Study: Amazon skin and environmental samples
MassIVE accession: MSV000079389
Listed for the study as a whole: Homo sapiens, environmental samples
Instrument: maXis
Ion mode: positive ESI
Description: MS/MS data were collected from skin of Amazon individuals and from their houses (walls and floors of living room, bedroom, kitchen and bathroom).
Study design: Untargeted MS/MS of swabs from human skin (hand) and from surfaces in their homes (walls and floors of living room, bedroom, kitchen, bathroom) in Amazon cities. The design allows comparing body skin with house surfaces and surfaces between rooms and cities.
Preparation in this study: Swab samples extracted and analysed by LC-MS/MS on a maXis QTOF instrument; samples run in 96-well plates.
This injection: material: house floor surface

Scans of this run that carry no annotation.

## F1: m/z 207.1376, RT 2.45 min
107.0492 100
119.0865 63
123.1161 60
127.1053 64
143.1097 73
147.1147 60
149.0929 97
189.1289 72
194.0590 62
207.1381 72

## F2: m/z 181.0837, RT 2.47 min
97.9662 42
121.0266 58
125.0608 32
128.0124 40
137.0583 58
146.0428 33
165.0910 46
166.0589 31
168.0168 42
181.0844 100

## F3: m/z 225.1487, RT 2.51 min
105.0700 67
123.1153 100
149.0942 78
166.0999 62
167.0709 55
190.1350 53
193.0648 69
207.1014 74
207.1389 75
225.1456 55

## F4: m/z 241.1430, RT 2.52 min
145.1073 52
163.0777 29
165.1328 28
166.0077 29
183.0987 31
205.1219 36
209.0428 32
222.1240 29
223.1323 36
241.1446 100

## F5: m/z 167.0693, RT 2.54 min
102.9714 24
109.0688 41
123.0412 28
126.9731 28
138.0913 24
141.0505 27
149.0587 25
149.0952 50
150.0970 26
167.0686 100

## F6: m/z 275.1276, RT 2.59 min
144.0562 65
157.0639 52
185.0979 54
215.0681 100
227.1113 67
233.0777 60
241.1418 70
256.1859 56
259.1542 82
275.1274 76

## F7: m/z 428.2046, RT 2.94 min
104.1057 50
115.0375 54
129.0560 43
133.0504 48
145.0475 36
163.0610 59
184.0743 64
233.1171 43
251.1289 74
428.2068 100

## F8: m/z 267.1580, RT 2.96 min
159.0797 6
171.0798 6
187.0750 10
189.0918 6
204.0774 8
219.1016 7
231.1010 6
249.1136 100
250.1170 18
267.1570 59

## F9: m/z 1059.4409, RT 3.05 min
187.0747 5
219.1011 6
249.1125 100
250.1155 16
251.1258 6
267.1229 40
268.1257 7
315.1562 2
343.0936 3
421.1818 3

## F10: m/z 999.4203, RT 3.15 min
107.0477 16
181.0478 15
189.0908 14
219.1012 100
220.1063 22
237.1130 69
238.1180 13
279.1378 25
297.1491 39
315.1584 52

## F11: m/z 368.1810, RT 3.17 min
133.0993 5
137.0944 7
191.1403 16
209.1540 11
218.1276 50
220.1403 5
236.1399 100
237.1429 11
351.2182 6
368.1810 15

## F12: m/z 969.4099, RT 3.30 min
107.0475 64
133.0642 67
163.0749 40
297.1488 54
315.1600 79
316.1613 27
317.1378 80
331.1531 33
341.1379 27
463.1945 100

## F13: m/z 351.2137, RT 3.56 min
99.0416 11
123.0434 14
123.0799 12
163.0751 12
181.0841 11
297.1866 12
317.1821 12
333.2022 10
335.2220 11
351.2151 100

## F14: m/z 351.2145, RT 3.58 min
121.0404 8
143.0836 9
205.1337 9
273.1969 7
293.1705 8
333.2026 18
335.2720 9
349.1600 8
349.1999 9
351.2133 100

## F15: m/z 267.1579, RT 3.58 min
110.0692 15
112.0867 17
177.0873 15
209.1140 15
231.1408 18
245.0393 14
249.1145 32
249.1449 25
250.1156 16
267.1564 100

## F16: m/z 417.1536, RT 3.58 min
167.0708 100
173.0599 51
179.0704 59
202.0598 30
205.0876 83
205.1307 29
217.0859 27
400.1878 27
401.1571 30
417.1523 66

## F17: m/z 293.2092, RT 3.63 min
109.1013 77
123.0815 97
125.0964 56
139.1087 47
147.1176 89
167.1040 56
211.1328 75
219.1386 62
275.1982 100
293.2085 60

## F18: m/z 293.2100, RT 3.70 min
97.0626 67
133.0503 56
151.0953 48
175.1147 53
183.1040 64
211.1360 58
274.1853 57
275.1986 85
277.0946 56
293.2074 100

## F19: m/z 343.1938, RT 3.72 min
99.0459 51
137.0593 95
155.1035 70
163.0741 47
177.0898 55
187.1094 63
189.1263 87
291.1965 74
307.1715 100
309.2009 56

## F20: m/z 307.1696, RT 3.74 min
107.0489 66
131.0479 100
147.0784 46
159.0760 16
173.0963 74
187.1143 25
213.1259 31
216.1355 16
305.1399 28
307.1669 99

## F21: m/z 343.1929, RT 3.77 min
107.0504 90
151.0731 60
161.0953 59
163.0779 58
167.1058 60
177.0893 96
180.0985 73
193.1258 69
307.1701 100
327.2148 57

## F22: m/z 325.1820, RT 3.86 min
99.0440 39
107.0494 81
123.0823 36
131.0492 51
147.0772 25
149.0602 26
289.1774 64
307.1738 100
308.1762 28
323.1811 33

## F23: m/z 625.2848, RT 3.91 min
107.0483 30
133.0851 28
167.0692 24
184.0738 50
209.0799 47
221.1366 26
283.1686 100
295.1040 35
325.1114 25
623.3560 28

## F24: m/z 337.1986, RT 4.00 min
109.0625 11
123.0764 9
145.1035 8
167.0696 8
177.1277 11
290.1769 9
317.1144 13
321.1702 9
335.1852 38
337.1970 100

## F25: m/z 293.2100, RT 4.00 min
107.0827 33
119.0850 32
121.1038 38
127.0357 32
151.1137 39
189.1281 37
211.1719 29
217.1546 32
275.2011 41
293.2080 100

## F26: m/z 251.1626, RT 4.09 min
93.0685 10
107.0874 9
119.0867 9
121.1010 13
125.0949 10
133.1006 9
155.1077 13
193.1565 9
235.1724 13
251.1624 100

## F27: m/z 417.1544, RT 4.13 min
167.0695 80
176.0767 63
181.0497 67
182.0529 55
191.0714 100
192.0756 57
217.1453 46
235.1293 47
415.1898 57
417.1519 74

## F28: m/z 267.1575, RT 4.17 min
107.0855 18
137.1283 21
171.1157 28
181.1155 25
203.0589 16
203.1496 18
207.1393 16
207.1731 18
249.1500 24
267.1568 100

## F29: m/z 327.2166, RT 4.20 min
123.0810 77
137.0562 85
145.1003 64
153.0938 91
193.1215 97
209.1460 100
273.1853 72
291.1991 89
309.2100 100
327.2141 70

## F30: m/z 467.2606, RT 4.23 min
125.0601 26
182.0924 24
238.1481 27
251.1251 38
293.1318 23
449.2823 29
450.2494 22
465.2409 70
465.2760 43
467.2648 100
